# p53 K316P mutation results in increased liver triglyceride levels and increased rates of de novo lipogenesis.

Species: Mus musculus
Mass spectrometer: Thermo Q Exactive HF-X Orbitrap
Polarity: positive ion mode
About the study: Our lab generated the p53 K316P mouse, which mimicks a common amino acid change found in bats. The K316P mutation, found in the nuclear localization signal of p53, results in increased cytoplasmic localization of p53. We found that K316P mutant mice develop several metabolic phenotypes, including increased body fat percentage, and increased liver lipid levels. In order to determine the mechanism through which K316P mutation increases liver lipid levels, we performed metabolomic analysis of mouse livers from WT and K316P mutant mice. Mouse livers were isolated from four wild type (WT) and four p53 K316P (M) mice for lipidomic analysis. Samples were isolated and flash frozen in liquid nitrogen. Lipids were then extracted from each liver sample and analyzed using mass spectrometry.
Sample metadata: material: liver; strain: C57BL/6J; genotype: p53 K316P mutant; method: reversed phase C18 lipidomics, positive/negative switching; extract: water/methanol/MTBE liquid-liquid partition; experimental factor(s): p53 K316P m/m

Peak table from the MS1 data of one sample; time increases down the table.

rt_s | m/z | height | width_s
497 | 916.7564 | 1.1e6 | 29
497 | 562.4817 | 9.2e5 | 12
497 | 522.3852 | 6.9e5 | 21
497 | 522.4885 | 5.1e5 | 13
497 | 819.5137 | 5.0e5 | 10
499 | 339.2893 | 7.4e6 | 9
499 | 385.2736 | 6.8e6 | 9
499 | 645.4880 | 4.0e6 | 9
499 | 838.5609 | 2.8e6 | 9
499 | 911.6154 | 2.8e6 | 7
499 | 865.4973 | 2.1e6 | 10
499 | 808.4884 | 1.8e6 | 9
499 | 643.4535 | 1.0e6 | 13
499 | 284.3312 | 7.8e5 | 146
499 | 576.4657 | 7.4e5 | 9
499 | 858.7561 | 7.1e5 | 14
499 | 599.4281 | 6.9e5 | 6
499 | 760.5786 | 6.7e5 | 13
499 | 927.5886 | 5.6e5 | 7
499 | 881.4708 | 5.1e5 | 6
499 | 566.6230 | 4.5e5 | 33
500 | 786.5065 | 1.2e7 | 10
500 | 843.5136 | 8.6e6 | 10
500 | 832.5126 | 5.6e6 | 12
500 | 816.5529 | 5.5e6 | 9
500 | 821.5315 | 3.6e6 | 9
500 | 647.5035 | 2.9e6 | 16
500 | 560.5034 | 2.4e6 | 28
500 | 854.5000 | 1.3e6 | 10
500 | 855.5006 | 1.2e6 | 9
500 | 327.2530 | 1.1e6 | 29
500 | 365.2775 | 9.8e5 | 34
500 | 606.5204 | 8.7e5 | 7
500 | 759.5711 | 8.2e5 | 10
500 | 859.4876 | 7.9e5 | 10
500 | 853.5562 | 6.4e5 | 14
500 | 830.4720 | 6.2e5 | 9
500 | 616.4691 | 6.1e5 | 20
500 | 846.5635 | 5.7e5 | 10
500 | 564.6081 | 5.6e5 | 50
500 | 1218.8463 | 5.4e5 | 10
500 | 371.3271 | 4.9e5 | 18
500 | 383.3307 | 4.7e5 | 9
501 | 825.5844 | 1.4e6 | 10
501 | 1201.8666 | 1.1e6 | 168
501 | 911.5121 | 9.3e5 | 9
501 | 740.6272 | 7.8e5 | 9
501 | 869.5314 | 7.2e5 | 10
501 | 884.4930 | 6.6e5 | 7
501 | 702.5069 | 6.5e5 | 7
501 | 782.5332 | 6.3e5 | 7
501 | 365.2323 | 6.2e5 | 9
501 | 849.5822 | 6.1e5 | 17
501 | 883.5309 | 4.3e5 | 6
503 | 850.2526 | 1.8e6 | 9
503 | 516.4259 | 9.7e5 | 21
503 | 810.5617 | 8.1e5 | 9
503 | 914.7407 | 7.9e5 | 26
503 | 842.5875 | 7.1e5 | 11
503 | 886.4962 | 5.2e5 | 9
503 | 625.5155 | 5.0e5 | 17
503 | 355.0698 | 4.9e5 | 9
503 | 283.2631 | 4.8e5 | 34
503 | 783.4351 | 4.8e5 | 6
503 | 784.5448 | 4.7e5 | 7
503 | 549.4877 | 4.5e5 | 14
503 | 913.7604 | 4.3e5 | 34
503 | 393.3092 | 4.3e5 | 17
504 | 521.3813 | 2.0e6 | 26
504 | 899.7906 | 1.4e6 | 6
504 | 877.7249 | 1.3e6 | 6
504 | 528.4990 | 1.2e6 | 31
504 | 790.5380 | 1.1e6 | 11
504 | 598.4914 | 1.0e6 | 23
504 | 547.4723 | 7.9e5 | 10
504 | 905.7568 | 7.7e5 | 13
504 | 621.4696 | 6.5e5 | 10
506 | 602.5116 | 5.9e6 | 7
506 | 355.2841 | 1.2e6 | 18
507 | 728.5225 | 1.7e7 | 9
507 | 736.4907 | 5.4e6 | 9
507 | 595.4721 | 3.4e6 | 7
507 | 750.5045 | 2.0e6 | 7
507 | 702.5483 | 1.8e6 | 6
507 | 365.1055 | 1.2e6 | 23
507 | 827.5968 | 1.0e6 | 6
509 | 608.4649 | 1.8e7 | 7
509 | 776.5196 | 1.3e7 | 13
509 | 243.2876 | 4.8e6 | 302
509 | 850.5954 | 3.3e6 | 9
509 | 836.5238 | 2.6e6 | 7
509 | 630.4464 | 2.5e6 | 4
509 | 452.5186 | 1.0e6 | 4
510 | 800.5200 | 2.7e7 | 7
510 | 892.5248 | 1.5e7 | 7
510 | 816.4943 | 4.9e6 | 8
510 | 822.5660 | 3.6e6 | 10
510 | 1557.0751 | 2.5e6 | 7
510 | 548.5036 | 1.4e6 | 7
511 | 1634.1157 | 3.3e7 | 6
